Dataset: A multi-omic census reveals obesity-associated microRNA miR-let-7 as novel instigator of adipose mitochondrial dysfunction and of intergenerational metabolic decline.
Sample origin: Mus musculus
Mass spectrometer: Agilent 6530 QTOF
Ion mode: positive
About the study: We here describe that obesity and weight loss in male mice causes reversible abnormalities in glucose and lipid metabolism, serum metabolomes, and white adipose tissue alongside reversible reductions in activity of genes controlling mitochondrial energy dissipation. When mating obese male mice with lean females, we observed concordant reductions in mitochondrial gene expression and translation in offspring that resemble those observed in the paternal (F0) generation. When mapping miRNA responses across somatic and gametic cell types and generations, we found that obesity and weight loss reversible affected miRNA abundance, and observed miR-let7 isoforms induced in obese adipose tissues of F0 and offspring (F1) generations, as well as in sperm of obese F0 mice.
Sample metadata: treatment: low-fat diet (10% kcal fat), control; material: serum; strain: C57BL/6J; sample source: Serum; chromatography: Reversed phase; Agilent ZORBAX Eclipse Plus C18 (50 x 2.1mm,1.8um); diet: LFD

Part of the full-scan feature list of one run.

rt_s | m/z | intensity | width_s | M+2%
256 | 250.114 | 8.4e2 | 2 | -
257 | 432.087 | 4.1e3 | 1 | -
257 | 347.133 | 3.6e3 | 2 | -
257 | 410.106 | 3.0e3 | 2 | -
257 | 262.167 | 1.6e3 | 2 | -
257 | 614.277 | 8.2e2 | 2 | -
257 | 419.728 | 3.8e3 | 2 | -
257 | 379.192 | 2.3e3 | 2 | -
257 | 619.235 | 2.3e3 | 2 | -
257 | 597.256 | 1.5e3 | 2 | -
257 | 620.745 | 9.9e2 | 2 | -
257 | 504.249 | 7.3e2 | 3 | -
257 | 595.071 | 3.9e3 | 2 | -
257 | 792.760 | 3.8e3 | 2 | -
257 | 838.442 | 3.4e3 | 2 | -
257 | 144.081 | 2.9e3 | 1 | -
257 | 275.108 | 8.4e2 | 2 | -
258 | 125.987 | 2.8e3 | 29 | -
258 | 652.799 | 2.2e3 | 2 | -
258 | 182.985 | 3.8e3 | 29 | -
258 | 665.252 | 1.5e3 | 2 | -
258 | 273.088 | 1.1e3 | 3 | -
258 | 373.237 | 1.1e3 | 1 | -
258 | 140.962 | 7.1e2 | 5 | -
259 | 325.146 | 3.7e3 | 2 | -
259 | 130.009 | 1.9e3 | 20 | -
259 | 671.274 | 7.2e2 | 2 | -
259 | 179.991 | 1.6e3 | 19 | -
259 | 219.043 | 2.5e3 | 2 | -
259 | 669.019 | 1.9e3 | 3 | -
259 | 179.127 | 1.3e3 | 2 | -
259 | 178.122 | 1.2e3 | 8 | -
259 | 116.977 | 1.0e3 | 15 | -
259 | 668.691 | 7.8e2 | 2 | -
260 | 802.425 | 2.1e3 | 3 | -
260 | 453.234 | 1.6e3 | 2 | -
260 | 802.228 | 9.7e2 | 2 | -
260 | 802.632 | 1.7e3 | 3 | -
260 | 517.296 | 1.2e3 | 2 | -
260 | 668.853 | 1.2e3 | 3 | -
